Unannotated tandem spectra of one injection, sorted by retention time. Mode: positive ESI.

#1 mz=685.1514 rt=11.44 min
Intense [> 20 %]	679.461, 621.417, 563.376, 505.335, 503.323, 496.835, 496.331, 467.816, 467.308, 447.291, 445.278, 438.795, 438.291, 409.265, 389.250, 387.236, 380.245, 371.240, 233.176, 175.132, 117.090, 115.076

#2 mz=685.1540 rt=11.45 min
Intense [> 20 %]	679.461, 621.422, 563.382, 525.353, 505.333, 496.833, 496.331, 467.810, 467.311, 447.294, 445.279, 438.794, 438.289, 409.772, 409.266, 389.251, 380.246, 313.199, 175.134, 157.122, 117.091, 115.077

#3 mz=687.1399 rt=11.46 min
Intense [> 20 %]	687.139
Moderate [5–20 %]	685.437, 679.459, 621.419, 563.380, 525.356, 505.333, 496.331, 467.312, 447.293, 438.289, 409.267, 389.252, 175.135, 117.092
Faint [≤ 5 %]	564.380, 438.788, 380.250, 351.228, 186.126, 115.076, 99.081

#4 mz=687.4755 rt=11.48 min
Intense [> 20 %]	687.474
Moderate [5–20 %]	680.466, 679.460, 621.416, 563.380, 525.351, 505.336, 496.837, 496.331, 467.814, 467.308, 447.294, 438.789, 438.288, 409.770, 409.270, 389.252, 380.247, 371.241, 175.133, 117.091
Faint [≤ 5 %]	380.748

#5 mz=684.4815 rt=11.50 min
Intense [> 20 %]	680.464, 679.461, 621.419, 563.374, 554.372, 525.351, 505.334, 496.332, 467.810, 467.310, 447.293, 438.791, 438.287, 409.768, 409.268, 389.251, 380.250, 371.243, 233.176, 186.125, 175.133, 117.091

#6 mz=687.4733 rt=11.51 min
Intense [> 20 %]	687.474
Moderate [5–20 %]	680.466, 679.461, 621.420, 563.378, 554.374, 525.854, 525.352, 505.335, 496.832, 496.331, 467.812, 467.312, 447.292, 438.791, 438.289, 409.769, 409.269, 389.252, 380.247, 175.134, 117.092

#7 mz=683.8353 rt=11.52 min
Intense [> 20 %]	680.461, 679.462, 622.422, 621.419, 563.376, 525.353, 505.333, 496.328, 467.812, 467.310, 447.293, 438.791, 438.290, 409.770, 409.268, 389.252, 380.248, 366.141, 313.199, 233.174, 175.133, 117.091

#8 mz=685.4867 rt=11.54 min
Intense [> 20 %]	679.461, 621.419, 563.377, 525.352, 505.335, 496.331, 467.812, 467.310, 447.294, 438.790, 438.289, 409.767, 409.268, 389.252, 380.248, 351.225, 313.199, 233.175, 186.124, 175.133, 157.104, 117.092

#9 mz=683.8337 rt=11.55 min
Intense [> 20 %]	680.467, 679.460, 621.417, 563.377, 554.376, 525.352, 505.336, 496.831, 496.330, 467.813, 467.312, 447.293, 438.789, 438.289, 409.269, 389.253, 380.247, 366.142, 313.198, 186.125, 175.133, 117.091

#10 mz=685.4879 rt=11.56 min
Intense [> 20 %]	680.468, 679.462, 621.420, 563.378, 525.354, 505.337, 496.835, 496.333, 467.310, 447.294, 438.791, 438.290, 409.770, 409.268, 389.251, 380.247, 313.199, 233.176, 186.125, 175.134, 117.091, 99.081

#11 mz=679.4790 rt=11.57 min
Intense [> 20 %]	505.334, 447.293, 366.141, 365.137, 337.106, 117.091
Moderate [5–20 %]	621.419, 563.378, 525.358, 496.833, 496.331, 467.813, 467.311, 438.290, 409.268, 389.253, 380.248, 338.109, 233.176, 186.125, 175.133, 108.087

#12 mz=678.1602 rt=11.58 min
Intense [> 20 %]	447.295, 438.289, 365.137, 337.106
Moderate [5–20 %]	621.422, 563.376, 525.353, 505.335, 496.332, 467.813, 467.309, 438.793, 409.268, 389.253, 380.247, 366.139, 351.227, 338.110, 313.199, 233.175, 175.133, 117.091

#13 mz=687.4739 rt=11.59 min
Intense [> 20 %]	687.474
Moderate [5–20 %]	679.461, 621.418, 563.376, 525.353, 505.335, 496.833, 496.330, 467.812, 467.310, 447.293, 438.791, 438.289, 409.269, 389.252, 380.247, 175.133, 117.091
Faint [≤ 5 %]	680.468, 554.374, 313.199, 186.125

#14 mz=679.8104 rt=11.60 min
Intense [> 20 %]	621.420, 563.376, 505.335, 467.311, 447.293, 438.289, 409.268, 389.251, 380.247, 366.139, 365.137, 337.105, 175.134, 117.091
Moderate [5–20 %]	525.354, 496.331, 409.768, 338.108, 233.175, 186.124, 157.121, 157.105

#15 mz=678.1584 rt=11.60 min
Intense [> 20 %]	447.293, 409.268, 366.140, 365.136, 337.105
Moderate [5–20 %]	621.421, 563.377, 525.353, 505.335, 496.834, 496.330, 467.312, 438.290, 409.772, 389.252, 380.245, 338.108, 233.176, 186.125, 175.133, 157.104, 117.091

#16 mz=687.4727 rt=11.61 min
Intense [> 20 %]	687.473
Moderate [5–20 %]	679.459, 621.416, 563.377, 525.350, 505.335, 496.833, 496.331, 467.811, 467.310, 447.292, 438.791, 438.289, 409.770, 409.268, 389.251, 380.246, 351.225, 175.133, 117.092
Faint [≤ 5 %]	622.420, 554.373

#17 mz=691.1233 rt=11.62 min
Intense [> 20 %]	688.140, 687.807, 687.473
Moderate [5–20 %]	688.476, 687.139, 679.460, 174.072
Faint [≤ 5 %]	621.419, 563.377, 447.295, 203.095

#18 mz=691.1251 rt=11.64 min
Intense [> 20 %]	688.142, 687.807, 687.473
Moderate [5–20 %]	688.475, 687.139
Faint [≤ 5 %]	679.462, 621.419, 563.377, 505.333, 249.062, 203.094, 174.072

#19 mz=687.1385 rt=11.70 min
Intense [> 20 %]	687.138
Moderate [5–20 %]	679.460, 621.417, 563.377, 505.334, 496.329, 467.311, 447.293, 438.288, 409.267, 389.251
Faint [≤ 5 %]	680.463, 525.353, 496.834, 467.812, 438.789, 409.768, 380.247, 371.241, 313.199, 175.133, 117.091

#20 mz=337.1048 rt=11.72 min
Intense [> 20 %]	337.104
Moderate [5–20 %]	335.184

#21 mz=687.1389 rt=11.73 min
Intense [> 20 %]	687.138
Moderate [5–20 %]	679.460, 621.417, 563.377, 505.335, 496.329, 467.311, 447.292, 438.288, 409.269, 389.252
Faint [≤ 5 %]	525.350, 496.831, 467.811, 438.791, 409.771, 380.246, 351.226, 313.200, 186.124, 175.134, 117.091

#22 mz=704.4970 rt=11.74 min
Intense [> 20 %]	365.136
Moderate [5–20 %]	679.462, 621.420, 563.371, 505.331, 447.294, 438.289, 409.270, 389.251, 366.140, 117.090, 115.076
Faint [≤ 5 %]	677.449, 525.346, 503.311, 467.812, 467.314, 445.284, 387.235, 380.246, 186.127, 175.134

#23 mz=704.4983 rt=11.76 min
Intense [> 20 %]	365.138
Moderate [5–20 %]	679.462, 621.417, 563.374, 561.362, 554.375, 505.335, 496.832, 496.332, 467.309, 447.294, 438.791, 438.287, 409.770, 409.267, 389.250, 380.250, 366.139, 233.175, 175.131, 117.091
Faint [≤ 5 %]	680.461

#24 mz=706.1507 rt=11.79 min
Intense [> 20 %]	706.150, 365.137
Moderate [5–20 %]	679.457, 621.415, 525.352, 505.332, 467.312, 447.291, 438.285, 409.266, 389.252, 380.245, 366.140, 175.133
Faint [≤ 5 %]	563.377, 496.332, 467.816, 351.227, 313.200, 233.174, 117.091, 115.076

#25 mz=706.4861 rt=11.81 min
Intense [> 20 %]	706.487, 365.136
Moderate [5–20 %]	679.461, 621.419, 563.379, 505.334, 496.331, 467.312, 447.293, 438.291, 409.268, 389.250, 380.246, 366.140, 117.092
Faint [≤ 5 %]	554.369, 525.351, 496.835, 467.815, 380.748, 351.227, 186.124

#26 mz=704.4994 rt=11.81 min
Intense [> 20 %]	447.293, 438.289, 365.136
Moderate [5–20 %]	679.458, 621.417, 563.374, 554.373, 525.354, 505.335, 496.834, 496.334, 467.810, 467.310, 438.791, 409.771, 409.268, 389.250, 380.250, 366.139, 331.207, 175.132, 117.091

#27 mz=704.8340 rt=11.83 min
Intense [> 20 %]	679.459, 621.418, 505.336, 496.330, 447.293, 438.289, 409.268, 389.252, 365.136
Moderate [5–20 %]	680.462, 563.377, 554.370, 525.356, 496.832, 467.310, 438.790, 380.248, 366.139, 331.210, 175.133, 117.091, 115.076

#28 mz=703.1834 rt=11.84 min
Intense [> 20 %]	680.465, 679.461, 621.418, 563.380, 554.875, 554.377, 525.352, 505.335, 496.832, 496.331, 467.811, 467.308, 447.297, 438.792, 438.289, 409.267, 389.251, 380.246, 365.137, 313.198, 175.133, 117.091

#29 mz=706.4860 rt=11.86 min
Intense [> 20 %]	706.486, 365.136
Moderate [5–20 %]	679.458, 563.376, 505.334, 496.331, 467.310, 447.292, 438.289, 409.269, 389.251, 380.247
Faint [≤ 5 %]	621.420, 554.372, 525.352, 467.810, 438.793, 409.769, 366.139, 351.226, 186.125, 117.091

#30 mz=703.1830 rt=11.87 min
Intense [> 20 %]	679.462, 621.417, 563.375, 554.373, 525.852, 525.353, 505.335, 496.832, 496.332, 467.810, 467.309, 447.293, 438.792, 438.289, 409.268, 389.252, 380.246, 365.136, 351.227, 186.124, 175.133, 117.091

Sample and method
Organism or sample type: Homo sapiens
MS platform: maXis
Study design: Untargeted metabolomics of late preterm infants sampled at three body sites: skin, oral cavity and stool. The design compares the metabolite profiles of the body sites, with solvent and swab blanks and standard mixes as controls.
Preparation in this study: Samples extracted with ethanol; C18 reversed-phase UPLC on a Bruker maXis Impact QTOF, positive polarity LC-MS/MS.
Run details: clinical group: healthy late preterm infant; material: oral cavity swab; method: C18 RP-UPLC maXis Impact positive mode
